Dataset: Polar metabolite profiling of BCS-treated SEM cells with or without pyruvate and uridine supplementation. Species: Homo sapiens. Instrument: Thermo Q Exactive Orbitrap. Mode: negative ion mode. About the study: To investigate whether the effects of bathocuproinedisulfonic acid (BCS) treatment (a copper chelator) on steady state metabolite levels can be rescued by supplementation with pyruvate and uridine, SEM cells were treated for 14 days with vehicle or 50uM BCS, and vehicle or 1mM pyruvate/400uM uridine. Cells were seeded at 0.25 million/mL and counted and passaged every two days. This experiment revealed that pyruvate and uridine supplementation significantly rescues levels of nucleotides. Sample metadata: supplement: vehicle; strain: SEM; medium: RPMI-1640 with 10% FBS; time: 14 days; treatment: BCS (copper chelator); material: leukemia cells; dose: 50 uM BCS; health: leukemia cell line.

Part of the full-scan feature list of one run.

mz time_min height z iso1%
318.096 8.91 5.7e5 1 9
347.026 8.91 4.6e5 1 13
76.970 8.91 3.2e5 - -
245.030 8.91 2.9e5 1 14
265.056 8.91 2.2e5 - -
242.080 8.91 1.6e5 - -
292.072 8.91 1.2e5 - -
448.122 8.91 1.2e5 1 25
458.902 8.91 7.4e4 - -
424.089 8.91 5.6e4 - -
121.029 8.93 6.9e5 - -
71.013 8.93 6.2e5 - -
130.014 8.93 4.2e5 - -
341.073 8.93 2.5e5 - -
92.047 8.93 2.5e5 - -
129.056 8.93 2.3e5 - -
197.022 8.93 1.7e5 - -
159.066 8.93 1.5e5 - -
185.082 8.93 1.4e5 - -
130.998 8.93 1.3e5 - -
205.160 8.93 1.0e5 - -
506.095 8.93 1.0e5 - -
242.176 8.93 9.4e4 - -
371.022 8.93 7.9e4 - -
269.248 8.93 5.7e4 - -
239.129 8.93 5.6e4 - -
349.058 8.95 9.8e5 - -
348.062 8.95 2.6e5 - -
256.095 8.95 2.1e5 - -
389.033 8.95 1.3e5 - -
327.033 8.95 1.0e5 - -
319.048 8.95 6.0e4 - -
192.023 8.96 1.3e6 - -
664.119 8.96 7.3e5 1 44
381.981 8.96 4.6e5 1 10
148.033 8.96 4.0e5 - -
220.179 8.96 3.6e5 - -
87.045 8.96 3.5e5 - -
390.048 8.96 3.2e5 - -
223.028 8.96 2.4e5 - -
383.986 8.96 2.3e5 - -
278.998 8.96 2.2e5 - -
227.201 8.96 2.0e5 - -
210.034 8.96 2.0e5 - -
432.024 8.96 1.9e5 - -
361.022 8.96 1.7e5 - -
249.149 8.96 1.5e5 - -
339.057 8.96 1.5e5 1 10
264.160 8.96 1.4e5 - -
347.043 8.96 1.3e5 - -
321.014 8.96 1.3e5 - -
429.048 8.96 1.1e5 - -
331.555 8.96 9.3e4 - -
261.149 8.96 9.3e4 - -
460.901 8.96 8.1e4 - -
449.074 8.96 8.0e4 - -
250.145 8.96 7.8e4 - -
372.032 8.96 7.7e4 - -
356.031 8.96 7.6e4 - -
461.074 8.96 7.4e4 - -
389.052 8.96 7.0e4 - -
299.044 8.96 6.6e4 - -
363.056 8.96 6.1e4 - -
338.016 8.96 5.9e4 - -
276.016 8.96 5.8e4 - -
366.067 8.96 5.6e4 - -
249.170 8.96 5.6e4 - -
365.036 8.98 1.3e6 1 12
89.024 8.98 1.3e6 - -
432.127 8.98 7.4e5 1 10
171.139 8.98 5.5e5 - -
102.019 8.98 5.2e5 - -
390.036 8.98 4.1e5 - -
233.030 8.98 2.3e5 - -
239.059 8.98 2.2e5 - -
230.979 8.98 1.5e5 - -
557.142 8.98 1.4e5 - -
381.110 8.98 1.3e5 - -
457.089 9.00 6.9e4 - -
362.052 9.00 5.7e4 - -
350.049 9.01 4.3e5 - -
369.056 9.01 4.1e5 - -
608.159 9.01 3.7e5 1 10
394.051 9.01 3.4e5 - -
311.168 9.01 3.3e5 - -
607.937 9.01 3.2e5 1 11
354.995 9.01 2.2e5 - -
615.182 9.01 2.0e5 - -
570.999 9.03 8.6e5 1 26
364.991 9.03 8.3e5 1 17
357.027 9.03 2.8e5 - -
260.992 9.03 1.7e5 - -
276.987 9.03 9.9e4 - -
539.025 9.03 7.6e4 - -
521.034 9.03 7.1e4 - -
534.078 9.03 6.1e4 - -
257.981 9.03 1.3e6 1 10
322.021 9.03 7.0e5 1 6
126.003 9.03 6.7e5 - -
353.992 9.05 1.2e6 - -
249.022 9.05 2.0e5 - -
499.050 9.05 1.3e5 - -
419.009 9.05 1.0e5 - -
438.022 9.05 5.8e4 - -
253.002 9.06 1.2e6 - -
72.993 9.06 5.0e5 - -
407.012 9.06 4.1e5 - -
489.068 9.06 4.0e5 - -
533.059 9.06 3.5e5 - -
498.041 9.07 7.0e4 - -
229.976 9.08 1.2e6 - -
182.009 9.08 1.1e6 - -
73.029 9.08 8.8e5 - -
271.004 9.08 8.2e5 1 3
456.086 9.08 5.1e5 - -
535.073 9.08 4.9e5 - -
382.062 9.08 3.1e5 - -
351.022 9.10 1.8e5 - -
234.991 9.10 5.4e5 - -
392.065 9.10 3.7e5 1 8
117.008 9.13 8.5e5 - -
506.038 9.15 5.6e4 - -
361.047 9.15 9.6e5 - -
302.035 9.15 5.5e5 - -
454.157 9.15 4.7e5 - -
308.981 9.15 3.6e5 - -
471.069 9.17 9.9e4 - -
359.090 9.17 9.0e4 - -
417.045 9.17 6.0e4 - -
522.087 9.18 1.3e6 - -
393.013 9.18 7.6e5 - -
354.064 9.18 6.7e5 - -
272.089 9.18 5.7e5 - -
543.060 9.18 3.9e5 1 20
478.067 9.18 3.7e5 - -
347.061 9.20 6.0e4 - -
131.035 9.20 1.3e6 - -
83.014 9.20 1.3e6 - -
351.012 9.22 2.6e5 - -
351.115 9.22 1.0e5 - -
386.113 9.22 6.5e4 - -
346.056 9.23 1.0e6 - -
152.989 9.23 8.3e5 - -
332.075 9.25 8.2e5 - -
523.090 9.25 3.7e5 - -
117.008 9.28 8.0e5 - -
389.013 9.28 7.8e5 1 7
540.052 9.28 4.4e5 - -
334.075 9.30 8.3e5 - -
549.057 9.30 5.4e5 - -
662.103 9.30 4.6e5 1 15
394.050 9.30 2.6e5 - -
394.017 9.32 1.0e5 - -
390.080 9.32 7.7e4 - -
377.005 9.32 7.3e4 - -
452.981 9.32 5.9e4 - -
386.066 9.33 7.1e5 - -
351.093 9.34 1.6e5 - -
366.988 9.35 2.7e5 - -
529.085 9.35 2.5e5 - -
131.046 9.37 1.0e6 - -
376.005 9.37 5.2e5 - -
226.018 9.37 3.8e5 - -
327.033 9.37 2.4e5 - -
387.067 9.37 2.4e5 - -
487.200 9.37 2.2e5 - -
80.965 9.40 7.0e5 - -
157.014 9.40 5.1e5 - -
256.236 9.40 3.5e5 - -
346.056 9.40 2.6e5 - -
557.058 9.40 2.2e5 - -
501.216 9.40 2.1e5 - -
358.996 9.42 9.2e4 - -
372.032 9.42 6.8e4 - -
534.078 9.42 6.5e4 - -
565.036 9.42 4.7e5 - -
587.026 9.42 2.1e5 - -
550.060 9.42 2.0e5 - -
536.077 9.44 5.6e4 1 48
161.046 9.45 6.4e5 - -
277.056 9.45 6.1e5 - -
226.018 9.45 3.7e5 - -
95.014 9.45 3.2e5 - -
571.053 9.45 3.0e5 - -
339.959 9.45 2.6e5 1 9
542.063 9.45 1.4e5 - -
461.074 9.47 1.5e5 - -
575.032 9.47 1.1e5 - -
188.056 9.47 7.4e5 - -
437.020 9.47 4.2e5 - -
408.060 9.47 3.9e5 - -
333.067 9.47 2.6e5 - -
325.184 9.47 2.1e5 1 9
427.991 9.47 1.6e5 - -
381.025 9.47 1.5e5 - -
436.024 9.47 1.5e5 - -
402.048 9.47 1.2e5 - -
287.040 9.47 1.2e5 - -
349.059 9.47 1.0e5 - -
570.998 9.49 1.2e6 1 24
